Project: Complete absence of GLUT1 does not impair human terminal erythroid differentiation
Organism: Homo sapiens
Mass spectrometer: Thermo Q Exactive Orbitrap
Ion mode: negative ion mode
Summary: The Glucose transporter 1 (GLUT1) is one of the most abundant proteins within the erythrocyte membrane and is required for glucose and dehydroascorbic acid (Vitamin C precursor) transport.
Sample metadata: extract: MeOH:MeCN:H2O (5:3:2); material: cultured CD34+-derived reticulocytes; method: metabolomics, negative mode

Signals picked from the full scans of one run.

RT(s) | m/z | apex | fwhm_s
204 | 152.0340 | 6.2e3 | 5
204 | 408.2678 | 5.6e3 | 3
204 | 136.0390 | 4.9e3 | 3
204 | 174.8860 | 4.4e3 | 4
204 | 113.0229 | 6.5e3 | 3
205 | 212.9984 | 8.1e3 | 8
205 | 97.9297 | 6.0e3 | 3
205 | 275.1682 | 6.4e3 | 5
205 | 112.0389 | 5.9e3 | 6
206 | 470.2607 | 1.1e4 | 28
206 | 161.9344 | 8.4e3 | 7
206 | 150.0005 | 7.6e3 | 4
206 | 446.2410 | 7.0e3 | 3
206 | 573.1083 | 6.9e3 | 4
206 | 867.4662 | 6.7e3 | 6
206 | 705.4787 | 6.5e3 | 5
206 | 121.9425 | 6.2e3 | 6
206 | 190.0136 | 6.0e3 | 7
206 | 242.2202 | 5.5e3 | 3
206 | 735.5215 | 9.0e3 | 10
206 | 753.5599 | 7.6e3 | 2
206 | 96.9205 | 5.9e3 | 7
206 | 181.0244 | 5.8e3 | 6
206 | 255.1963 | 5.5e3 | 2
206 | 163.0420 | 7.0e3 | 12
206 | 763.5114 | 7.0e3 | 6
206 | 747.5161 | 6.9e3 | 9
207 | 680.4770 | 7.0e3 | 3
207 | 139.9975 | 6.1e3 | 3
207 | 790.5378 | 8.2e3 | 2
207 | 700.9841 | 7.4e3 | 4
207 | 841.5774 | 6.7e3 | 7
207 | 874.4906 | 6.3e3 | 4
208 | 611.3290 | 8.3e3 | 8
208 | 535.3503 | 7.9e3 | 6
208 | 327.1800 | 6.5e3 | 4
208 | 814.5446 | 5.4e3 | 4
208 | 144.0653 | 5.9e3 | 10
208 | 187.1330 | 5.2e3 | 5
208 | 757.6561 | 2.8e4 | 3
208 | 329.2696 | 2.8e4 | 3
208 | 351.2513 | 2.6e4 | 3
208 | 341.2227 | 2.3e4 | 3
208 | 383.1893 | 2.0e4 | 2
208 | 131.9888 | 1.8e4 | 40
208 | 110.9742 | 1.8e4 | 42
208 | 112.9977 | 1.0e4 | 17
208 | 166.0134 | 1.0e4 | 41
208 | 130.9427 | 9.9e3 | 7
208 | 724.5257 | 7.8e3 | 3
208 | 315.0752 | 7.0e3 | 5
208 | 229.1439 | 6.5e3 | 5
208 | 381.2407 | 5.1e3 | 2
209 | 379.2521 | 6.3e4 | 2
209 | 319.2409 | 2.2e4 | 2
209 | 445.3717 | 1.9e4 | 3
209 | 589.4684 | 1.6e4 | 4
209 | 567.5351 | 1.3e4 | 2
209 | 925.8443 | 1.3e4 | 2
209 | 164.0341 | 7.1e3 | 10
209 | 125.8987 | 2.0e4 | 8
209 | 227.1282 | 6.0e3 | 3
209 | 118.0283 | 6.0e3 | 4
209 | 687.5477 | 5.6e3 | 4
210 | 227.1646 | 7.9e3 | 7
210 | 255.0875 | 7.0e3 | 16
210 | 247.1366 | 6.2e3 | 4
210 | 132.9220 | 5.7e3 | 4
210 | 160.9102 | 1.5e4 | 27
210 | 142.9236 | 7.5e3 | 4
210 | 239.0667 | 7.2e3 | 10
210 | 287.1135 | 6.3e3 | 5
210 | 423.0735 | 6.0e3 | 3
210 | 313.1646 | 8.3e3 | 5
210 | 131.0155 | 6.5e3 | 6
211 | 309.2797 | 3.5e4 | 5
211 | 720.1491 | 8.2e3 | 5
212 | 287.9940 | 2.2e4 | 32
212 | 136.8973 | 2.1e4 | 4
212 | 158.9106 | 1.5e4 | 21
212 | 722.9721 | 1.0e4 | 3
212 | 203.0737 | 9.2e3 | 8
212 | 135.9437 | 9.1e3 | 22
212 | 97.9297 | 7.3e3 | 5
212 | 327.1800 | 7.0e3 | 4
212 | 125.0593 | 5.1e3 | 3
212 | 239.1284 | 8.0e3 | 37
212 | 112.0137 | 7.7e3 | 29
213 | 243.1235 | 6.6e3 | 4
213 | 702.5403 | 6.3e3 | 3
213 | 615.3600 | 6.1e3 | 4
213 | 125.8986 | 3.9e4 | 4
213 | 142.9236 | 8.1e3 | 2
213 | 682.5492 | 7.5e3 | 3
213 | 159.0287 | 7.2e3 | 20
213 | 426.1865 | 6.9e3 | 2
213 | 130.0494 | 6.8e3 | 7
213 | 330.2912 | 6.8e3 | 4
213 | 87.0435 | 6.7e3 | 6
213 | 369.2578 | 6.3e3 | 4
